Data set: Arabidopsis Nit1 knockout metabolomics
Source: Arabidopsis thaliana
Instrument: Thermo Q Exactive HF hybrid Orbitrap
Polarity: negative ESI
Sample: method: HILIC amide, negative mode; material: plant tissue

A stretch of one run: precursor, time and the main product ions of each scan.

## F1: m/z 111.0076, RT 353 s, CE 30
# Ion m/z;relative abundance
55.018;22
83.013;100
111.008;18

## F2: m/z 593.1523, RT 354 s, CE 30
# Ion m/z;relative abundance
283.025;90
284.033;10
285.041;100
430.091;56
431.099;46
447.094;43
593.153;79

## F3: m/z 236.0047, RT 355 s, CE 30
# Ion m/z;relative abundance
61.987;100
142.998;10

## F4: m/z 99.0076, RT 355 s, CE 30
# Ion m/z;relative abundance
71.013;100
99.007;11

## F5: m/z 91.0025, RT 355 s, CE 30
# Ion m/z;relative abundance
50.933;97
54.926;89
56.060;87
64.940;81
77.092;100

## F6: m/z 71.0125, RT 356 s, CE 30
# Ion m/z;relative abundance
53.002;5
64.198;2
71.013;100

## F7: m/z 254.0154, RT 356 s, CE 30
# Ion m/z;relative abundance
61.987;100

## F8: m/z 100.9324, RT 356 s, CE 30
# Ion m/z;relative abundance
72.992;2
73.028;3
100.932;100

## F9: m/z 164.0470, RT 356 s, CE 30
# Ion m/z;relative abundance
121.028;24
149.023;100
164.047;6

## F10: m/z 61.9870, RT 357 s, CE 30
# Ion m/z;relative abundance
61.987;100

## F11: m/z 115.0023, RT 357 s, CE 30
# Ion m/z;relative abundance
71.013;100

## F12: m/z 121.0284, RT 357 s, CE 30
# Ion m/z;relative abundance
65.002;35
93.033;66
121.029;100
